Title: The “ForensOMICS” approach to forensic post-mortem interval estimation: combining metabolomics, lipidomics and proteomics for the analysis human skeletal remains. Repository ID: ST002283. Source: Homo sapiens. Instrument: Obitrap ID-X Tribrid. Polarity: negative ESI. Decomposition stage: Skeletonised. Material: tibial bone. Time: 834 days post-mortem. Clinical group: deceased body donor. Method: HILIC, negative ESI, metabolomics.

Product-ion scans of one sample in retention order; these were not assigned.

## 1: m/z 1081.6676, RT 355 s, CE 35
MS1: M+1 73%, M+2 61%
Product m/z|RA
107.131|0.06
122.868|0.05
134.093|0.05
139.971|0.06
200.996|0.06
244.013|0.06
418.207|0.12
452.872|0.06
677.328|0.10
850.752|0.07
1001.665|0.37
1045.690|1.00

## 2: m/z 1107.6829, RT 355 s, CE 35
Product m/z|RA
105.145|0.07
107.060|0.08
185.780|0.08
643.420|0.11
744.087|0.10
796.544|0.10
951.537|0.11
1027.682|0.30
1071.705|1.00

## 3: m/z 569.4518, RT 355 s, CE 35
Product m/z|RA
91.074|0.06
146.966|0.06
205.942|0.06
245.148|0.07
281.893|0.07
352.970|0.06
391.232|1.00
468.004|0.06
523.330|0.50

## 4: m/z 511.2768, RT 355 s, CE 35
Product m/z|RA
90.944|0.03
102.956|0.06
112.985|0.06
165.793|0.04
238.931|0.07
315.062|0.09
333.072|0.17
393.824|0.04
451.693|0.04
455.345|0.04
465.169|0.19
511.277|1.00

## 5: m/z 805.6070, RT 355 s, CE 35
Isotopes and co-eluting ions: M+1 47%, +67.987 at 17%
Product m/z|RA
168.113|0.04
186.123|0.05
478.301|0.04
502.435|0.27
520.445|0.20
550.455|0.18
627.517|0.40
658.359|0.03
759.599|1.00

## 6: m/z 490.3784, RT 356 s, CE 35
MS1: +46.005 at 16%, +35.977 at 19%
Product m/z|RA
104.122|0.07
107.086|0.07
112.985|0.08
362.379|0.08
490.379|1.00

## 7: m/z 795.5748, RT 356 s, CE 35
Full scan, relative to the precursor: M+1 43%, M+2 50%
Product m/z|RA
93.006|0.04
106.953|0.05
108.916|0.04
124.884|0.06
125.138|0.05
126.910|0.06
162.800|0.07
204.243|0.07
219.810|0.08
238.748|0.08
287.986|0.08
336.656|0.08
350.342|0.09
502.436|0.40
520.446|0.28
550.454|0.16
645.049|0.11
759.597|1.00
795.572|0.74

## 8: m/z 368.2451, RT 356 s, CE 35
Product m/z|RA
61.009|0.15
106.986|0.25
144.044|0.21
183.049|0.26
199.045|0.40
221.091|0.17
224.076|0.74
296.096|0.72
324.091|1.00

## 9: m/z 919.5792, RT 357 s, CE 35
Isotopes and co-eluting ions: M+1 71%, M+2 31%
Product m/z|RA
100.933|0.79
107.078|0.22
115.080|0.21
115.920|0.68
158.974|1.00
177.118|0.27
221.077|0.40
254.100|0.32
279.695|0.33
338.127|0.34
365.959|0.34
664.179|0.41
733.189|0.42
885.555|0.35

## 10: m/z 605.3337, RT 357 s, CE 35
Product m/z|RA
92.905|0.12
100.933|1.00
112.985|0.20
115.920|0.63
158.975|0.93
587.628|0.13

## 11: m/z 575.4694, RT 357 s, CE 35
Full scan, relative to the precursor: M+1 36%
Product m/z|RA
76.905|0.07
98.886|0.07
128.890|0.08
161.121|0.08
295.698|0.10
371.160|0.08
392.731|0.08
419.436|0.08
547.190|0.08
575.469|1.00

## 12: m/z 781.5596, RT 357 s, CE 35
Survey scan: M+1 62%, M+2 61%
Product m/z|RA
97.853|0.13
98.051|0.12
101.942|0.13
107.094|0.25
137.004|0.22
159.022|0.18
214.149|0.21
370.008|0.25
525.884|0.36
559.183|0.26
565.009|0.28
735.590|0.35
745.581|1.00
781.559|0.61

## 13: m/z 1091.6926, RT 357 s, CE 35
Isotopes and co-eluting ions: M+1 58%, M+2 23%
Product m/z|RA
107.047|0.07
109.909|0.06
145.914|0.07
179.982|0.07
186.944|0.07
216.923|0.07
245.299|0.07
246.006|0.08
284.958|0.09
328.155|0.09
592.383|0.08
648.656|0.08
1001.667|0.26
1045.682|1.00
1076.390|0.10

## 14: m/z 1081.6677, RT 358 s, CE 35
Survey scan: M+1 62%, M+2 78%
Product m/z|RA
104.144|0.07
110.018|0.05
111.115|0.05
139.990|0.07
263.097|0.08
326.064|0.08
579.135|0.09
593.874|0.09
765.224|0.09
1001.666|0.27
1045.691|1.00

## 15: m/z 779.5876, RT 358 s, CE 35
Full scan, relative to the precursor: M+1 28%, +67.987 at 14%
Product m/z|RA
91.927|0.04
130.086|0.06
132.165|0.04
144.077|0.04
168.113|0.07
190.811|0.05
307.898|0.06
312.264|0.08
335.733|0.07
345.313|0.06
365.667|0.06
393.346|0.07
474.723|0.06
476.420|0.46
494.431|0.41
505.027|0.06
516.928|0.06
524.441|0.27
525.126|0.06
560.962|0.07
589.989|0.07
733.582|1.00

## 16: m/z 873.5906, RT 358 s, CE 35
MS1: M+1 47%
Product m/z|RA
92.957|0.13
112.985|1.00
149.860|0.23
272.038|0.25
303.911|0.29
359.921|0.27
387.200|0.27
397.828|0.31
423.430|0.27
454.507|0.27

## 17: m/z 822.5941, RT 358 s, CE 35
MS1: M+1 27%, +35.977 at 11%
Product m/z|RA
138.890|0.68
218.235|0.99
268.312|0.94
283.048|0.98
310.680|0.99
553.764|1.00

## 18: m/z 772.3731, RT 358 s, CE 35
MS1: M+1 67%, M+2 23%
Product m/z|RA
100.933|0.41
108.096|0.06
115.920|0.23
116.836|0.07
124.999|0.09
140.031|0.07
158.974|0.32
172.791|0.08
177.149|0.09
187.845|0.10
296.362|0.09
442.687|0.11
462.284|0.40
522.763|0.13
574.619|0.11
594.381|1.00
705.066|0.10
726.478|0.41

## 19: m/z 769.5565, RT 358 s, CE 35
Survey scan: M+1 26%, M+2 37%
Product m/z|RA
105.953|0.10
107.105|0.11
141.159|0.11
153.963|0.13
476.421|0.44
494.430|0.39
705.495|0.25
733.582|1.00
769.556|0.76

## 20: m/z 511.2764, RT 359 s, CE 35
Product m/z|RA
102.956|0.20
315.062|0.14
326.802|0.07
332.118|0.07
333.072|0.38
465.168|0.32
511.277|1.00

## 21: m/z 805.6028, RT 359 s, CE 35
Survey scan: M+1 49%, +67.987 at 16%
Product m/z|RA
130.086|0.06
168.113|0.05
186.124|0.05
419.361|0.03
425.274|0.07
502.435|0.33
520.445|0.32
550.456|0.18
627.518|0.19
759.597|1.00

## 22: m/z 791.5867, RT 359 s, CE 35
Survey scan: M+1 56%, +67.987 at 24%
Product m/z|RA
96.970|0.04
108.062|0.03
116.964|0.04
117.101|0.04
142.072|0.05
304.063|0.06
339.244|0.05
365.356|0.06
503.439|0.08
521.449|0.11
535.465|0.08
601.603|0.06
746.585|1.00

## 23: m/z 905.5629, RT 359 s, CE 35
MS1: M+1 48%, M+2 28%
Product m/z|RA
100.933|0.46
115.920|0.35
158.975|1.00
170.208|0.17
239.917|0.22
302.152|0.24

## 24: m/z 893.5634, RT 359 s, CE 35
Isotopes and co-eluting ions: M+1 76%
Product m/z|RA
97.853|0.17
100.933|0.49
111.007|0.22
115.920|0.44
131.000|0.25
151.025|0.26
158.974|1.00
189.107|0.30
419.994|0.34
508.567|0.40
669.112|0.34
686.823|0.39
722.094|0.34
783.136|0.33
837.209|0.38

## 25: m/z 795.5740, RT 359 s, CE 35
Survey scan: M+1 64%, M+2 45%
Product m/z|RA
107.047|0.04
130.086|0.06
168.113|0.06
186.124|0.04
211.225|0.04
350.340|0.06
419.361|0.04
420.958|0.04
502.436|0.34
520.446|0.30
550.458|0.16
759.597|1.00
795.573|0.67

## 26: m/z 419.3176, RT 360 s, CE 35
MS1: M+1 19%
Product m/z|RA
89.024|1.00
98.129|0.17
148.956|0.30
179.939|0.17
216.943|0.20
220.959|0.19
357.282|0.49
375.275|0.23
409.114|0.18

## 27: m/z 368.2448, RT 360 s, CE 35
Product m/z|RA
63.898|0.18
107.070|0.23
172.918|0.19
199.045|0.45
220.915|0.18
222.049|0.16
224.076|0.67
268.066|0.24
296.096|0.31
324.091|1.00

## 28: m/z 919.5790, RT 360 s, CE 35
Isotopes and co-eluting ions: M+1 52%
Product m/z|RA
100.933|0.63
111.874|0.09
115.920|0.48
115.999|0.06
124.833|0.09
158.975|1.00
176.911|0.11
222.101|0.11
227.815|0.10
250.812|0.12
423.344|0.14
597.957|0.12
599.020|0.12
615.141|0.14
825.788|0.12

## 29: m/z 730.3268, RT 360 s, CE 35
Product m/z|RA
86.101|0.08
99.938|0.07
100.934|0.30
115.920|0.14
137.132|0.09
146.088|0.10
158.976|0.30
230.161|0.08
376.870|0.09
389.456|0.08
462.288|0.95
552.338|0.93
560.884|0.08
594.385|0.57
622.890|0.09
654.469|0.08
684.435|1.00

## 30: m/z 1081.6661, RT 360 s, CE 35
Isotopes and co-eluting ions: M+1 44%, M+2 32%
Product m/z|RA
108.921|0.17
124.828|0.23
125.855|0.23
131.907|0.24
145.952|0.24
150.125|0.24
198.195|0.28
228.893|0.30
260.800|0.32
339.139|0.34
402.835|0.33
899.485|0.33
905.922|0.33
1001.666|0.53
1045.686|1.00

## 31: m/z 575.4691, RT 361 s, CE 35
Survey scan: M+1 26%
Product m/z|RA
97.950|0.07
101.971|0.07
106.967|0.10
112.937|0.07
279.025|0.07
337.124|0.07
489.093|0.08
506.694|0.08
575.469|1.00

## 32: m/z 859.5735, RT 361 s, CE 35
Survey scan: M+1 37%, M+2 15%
Product m/z|RA
106.983|0.09
107.022|0.09
112.985|1.00
113.878|0.09
126.151|0.10
126.977|0.10
136.836|0.12
398.893|0.17
437.002|0.16
613.924|0.16
617.953|0.17
666.026|0.16
743.316|0.15

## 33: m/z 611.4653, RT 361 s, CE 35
Product m/z|RA
76.072|0.30
94.082|0.28
106.987|0.44
126.008|0.27
128.957|0.28
145.069|0.26
158.050|0.30
180.793|0.26
196.904|0.31
225.112|0.36
234.268|0.32
258.712|0.26
268.982|0.34
325.036|0.29
402.918|0.34
528.333|0.28
543.914|0.33
548.748|0.29
565.378|0.41
577.794|0.32
611.465|1.00

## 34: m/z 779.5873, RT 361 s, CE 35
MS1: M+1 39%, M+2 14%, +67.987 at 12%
Product m/z|RA
106.996|0.03
130.086|0.04
168.113|0.06
186.124|0.08
289.788|0.05
312.263|0.07
325.357|0.05
430.389|0.06
476.420|0.30
494.430|0.32
524.441|0.20
696.666|0.07
733.582|1.00

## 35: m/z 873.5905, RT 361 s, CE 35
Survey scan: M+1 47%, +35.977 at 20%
Product m/z|RA
112.985|1.00
119.027|0.37
292.756|0.44
455.119|0.49
459.664|0.50
790.656|0.52

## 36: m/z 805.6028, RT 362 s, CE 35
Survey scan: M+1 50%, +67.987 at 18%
Product m/z|RA
130.086|0.05
168.113|0.04
186.123|0.04
350.341|0.04
419.362|0.04
425.274|0.06
502.435|0.33
520.446|0.38
550.456|0.19
627.518|0.27
759.598|1.00

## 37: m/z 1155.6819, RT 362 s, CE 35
Product m/z|RA
152.959|0.09
166.893|0.10
168.106|0.11
197.949|0.12
263.070|0.14
476.829|0.12
550.266|0.14
716.326|0.12
1075.680|0.21
1119.705|1.00

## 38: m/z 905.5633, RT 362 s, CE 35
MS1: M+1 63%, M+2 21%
Product m/z|RA
100.933|0.65
101.933|0.30
115.920|0.65
158.975|1.00
183.129|0.35
265.259|0.35
327.015|0.40
662.466|0.45

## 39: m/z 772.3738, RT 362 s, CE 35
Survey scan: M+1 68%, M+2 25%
Product m/z|RA
95.977|0.07
100.933|0.50
114.869|0.07
115.920|0.26
121.906|0.07
140.094|0.08
141.928|0.09
147.009|0.08
158.974|0.38
222.993|0.10
226.927|0.10
260.813|0.12
382.341|0.13
445.827|0.12
462.285|0.64
531.897|0.11
585.054|0.11
594.381|1.00
603.107|0.12
640.322|0.13
726.478|0.71

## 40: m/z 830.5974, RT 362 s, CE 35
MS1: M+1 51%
Product m/z|RA
104.855|0.04
119.992|0.04
181.898|0.05
196.042|0.06
352.340|0.06
396.766|0.06
415.182|0.06
516.452|0.18
534.461|0.25
564.471|0.14
603.173|0.07
745.582|1.00
822.008|0.07

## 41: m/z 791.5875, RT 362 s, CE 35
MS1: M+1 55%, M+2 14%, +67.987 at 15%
Product m/z|RA
116.071|0.05
168.113|0.06
186.123|0.04
364.356|0.03
397.243|0.05
516.451|0.29
534.461|0.24
564.472|0.09
745.581|1.00

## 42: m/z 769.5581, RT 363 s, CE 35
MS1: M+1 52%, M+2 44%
Product m/z|RA
95.066|0.13
121.014|0.15
142.987|0.18
196.213|0.20
305.270|0.24
494.432|0.51
733.582|1.00
766.836|0.29
769.559|0.28

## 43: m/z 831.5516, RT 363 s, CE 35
Product m/z|RA
95.008|0.07
107.061|0.08
112.985|0.16
117.074|0.08
122.067|0.08
124.876|0.10
128.128|0.08
216.205|0.12
243.966|0.12
264.329|0.11
364.838|0.14
390.349|0.13
517.452|0.26
534.465|0.19
535.467|0.13
746.586|1.00
785.606|0.20

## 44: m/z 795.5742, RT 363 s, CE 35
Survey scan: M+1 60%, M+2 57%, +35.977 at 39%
Product m/z|RA
102.098|0.04
114.922|0.05
163.992|0.07
168.113|0.10
186.124|0.08
255.231|0.14
266.704|0.07
301.284|0.08
320.920|0.08
385.230|0.08
405.926|0.09
415.372|0.10
419.473|0.09
502.435|0.36
520.446|0.39
550.458|0.10
553.470|0.08
634.839|0.07
634.961|0.10
749.600|0.09
759.597|1.00
795.566|0.58

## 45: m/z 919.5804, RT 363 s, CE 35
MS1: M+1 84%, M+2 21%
Product m/z|RA
95.883|0.15
100.933|0.65
106.048|0.19
110.945|0.21
115.920|0.33
138.886|0.20
154.960|0.21
158.974|1.00
210.015|0.25
306.082|0.23
313.160|0.24
386.020|0.26
492.042|0.23
609.529|0.28
774.281|0.30

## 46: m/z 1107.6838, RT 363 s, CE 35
Product m/z|RA
107.082|0.45
108.124|0.30
203.778|0.56
260.900|0.53
439.662|0.52
593.353|0.59
843.416|0.60
1071.694|1.00

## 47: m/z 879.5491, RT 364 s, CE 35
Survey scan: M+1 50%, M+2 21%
Product m/z|RA
100.933|0.84
115.920|0.47
118.887|0.11
158.975|1.00
199.970|0.16
319.115|0.20
349.824|0.18
375.861|0.19
587.829|0.20
872.002|0.21

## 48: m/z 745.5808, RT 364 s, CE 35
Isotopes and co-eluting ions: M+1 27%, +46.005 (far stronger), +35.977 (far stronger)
Product m/z|RA
97.886|0.10
98.898|0.08
124.832|0.13
133.925|0.12
144.071|0.10
155.987|0.14
184.795|0.13
192.877|0.14
233.267|0.13
276.200|0.13
276.978|0.13
365.941|0.14
538.686|0.15
564.472|0.17
583.547|0.19
699.476|1.00
745.581|0.43

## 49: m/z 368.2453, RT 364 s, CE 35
Product m/z|RA
67.068|0.18
87.887|0.18
181.034|0.22
183.050|0.32
196.786|0.20
199.045|0.34
224.076|0.86
296.002|0.19
296.097|0.79
324.092|1.00
325.946|0.25
343.331|0.21

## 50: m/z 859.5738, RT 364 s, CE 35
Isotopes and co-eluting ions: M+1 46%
Product m/z|RA
91.071|0.05
91.915|0.05
106.978|0.06
106.983|0.08
112.985|1.00
134.841|0.07
140.926|0.08
456.547|0.10
471.379|0.11
481.333|0.09
534.071|0.09
677.486|0.11
745.581|0.25

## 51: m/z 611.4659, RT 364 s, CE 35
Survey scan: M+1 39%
Product m/z|RA
103.876|0.46
107.901|0.52
113.959|0.54
124.855|0.54
150.124|0.64
290.332|0.57
348.354|0.52
391.231|0.68
422.999|0.57
437.413|0.55
455.517|0.53
457.175|0.56
516.526|0.66
551.052|0.59
584.159|0.70
608.029|0.53
611.465|1.00

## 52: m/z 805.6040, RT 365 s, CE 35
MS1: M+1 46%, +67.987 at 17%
Product m/z|RA
158.975|0.03
168.113|0.03
270.193|0.03
276.823|0.04
312.264|0.04
412.044|0.03
425.274|0.05
502.435|0.19
520.446|0.26
550.456|0.15
627.518|0.56
671.403|0.04
720.566|0.12
759.600|1.00

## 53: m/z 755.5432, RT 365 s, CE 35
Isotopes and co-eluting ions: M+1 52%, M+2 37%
Product m/z|RA
100.933|0.04
116.071|0.05
137.026|0.04
169.117|0.05
177.815|0.04
179.855|0.04
266.170|0.04
266.222|0.05
308.823|0.04
490.434|0.06
491.439|0.21
508.448|0.09
509.450|0.24
539.461|0.12
545.796|0.05
666.656|0.05
687.072|0.06
712.321|0.05
720.570|1.00

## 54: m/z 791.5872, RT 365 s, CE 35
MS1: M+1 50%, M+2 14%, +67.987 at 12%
Product m/z|RA
116.071|0.04
168.113|0.05
186.123|0.04
364.356|0.05
397.243|0.06
433.377|0.03
516.451|0.30
534.461|0.26
564.472|0.11
745.582|1.00

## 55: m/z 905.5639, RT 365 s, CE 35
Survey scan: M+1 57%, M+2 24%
Product m/z|RA
96.125|0.05
100.933|0.83
101.933|0.18
115.920|0.50
120.015|0.07
158.974|1.00
159.975|0.26
190.045|0.09
197.929|0.09
217.865|0.10
271.235|0.09
298.859|0.11
365.227|0.11
387.983|0.10
447.394|0.10
500.607|0.11
520.101|0.12
635.208|0.10
786.016|0.11

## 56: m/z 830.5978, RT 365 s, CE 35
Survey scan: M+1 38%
Product m/z|RA
112.985|0.04
120.957|0.04
140.128|0.04
208.090|0.05
218.264|0.05
375.932|0.06
514.346|0.07
516.451|0.33
526.316|0.06
534.463|0.26
564.471|0.10
745.582|1.00

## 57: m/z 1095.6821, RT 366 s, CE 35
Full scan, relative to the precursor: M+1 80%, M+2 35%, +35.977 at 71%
Product m/z|RA
104.957|0.09
141.062|0.11
142.041|0.10
178.986|0.12
222.003|0.11
261.738|0.16
281.080|0.14
346.220|0.14
525.074|0.13
541.244|0.14
572.500|0.14
641.325|0.17
695.181|0.13
731.051|0.16
912.113|0.16
940.467|0.15
1015.681|0.52
1059.706|1.00

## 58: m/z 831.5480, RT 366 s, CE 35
Product m/z|RA
112.985|0.23
114.032|0.13
180.870|0.16
197.059|0.18
199.011|0.17
241.763|0.22
282.821|0.22
322.996|0.20
406.286|0.19
517.454|0.26
528.453|0.35
535.464|0.21
546.461|0.24
559.538|0.20
746.585|1.00
785.612|0.41

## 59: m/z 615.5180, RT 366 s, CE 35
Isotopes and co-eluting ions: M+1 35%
Product m/z|RA
79.965|1.00
107.022|0.85
181.841|0.88
196.249|0.86
400.936|0.98
508.035|0.93

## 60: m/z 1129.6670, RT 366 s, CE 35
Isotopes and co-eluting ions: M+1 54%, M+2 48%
Product m/z|RA
152.123|0.11
166.941|0.12
305.245|0.13
344.788|0.15
425.747|0.17
518.332|0.14
536.249|0.23
589.792|0.14
693.776|0.17
920.649|0.17
983.310|0.16
1049.665|0.43
1093.691|1.00

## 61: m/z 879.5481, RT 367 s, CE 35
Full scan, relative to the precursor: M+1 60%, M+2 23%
Product m/z|RA
95.001|0.06
100.933|0.65
107.070|0.08
115.920|0.39
116.082|0.08
158.974|1.00
165.913|0.10
171.892|0.11
212.935|0.11
236.222|0.12
263.005|0.12
271.737|0.15
372.924|0.12
435.956|0.14
616.547|0.12
742.300|0.14
787.222|0.13

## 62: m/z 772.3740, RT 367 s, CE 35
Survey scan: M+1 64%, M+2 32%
Product m/z|RA
100.933|0.49
115.920|0.29
127.870|0.13
141.002|0.13
142.170|0.14
158.974|0.56
160.869|0.14
181.030|0.17
212.216|0.15
221.041|0.16
240.282|0.17
367.055|0.17
375.237|0.21
375.431|0.17
389.822|0.19
410.427|0.18
462.284|0.76
577.552|0.19
590.463|0.18
594.380|1.00
608.950|0.18
726.479|0.84

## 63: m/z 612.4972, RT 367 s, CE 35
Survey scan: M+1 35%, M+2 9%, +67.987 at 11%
Product m/z|RA
99.987|0.08
147.044|0.11
159.156|0.08
164.071|0.61
206.081|0.14
353.760|0.09
480.296|0.11
539.575|0.09
612.498|1.00
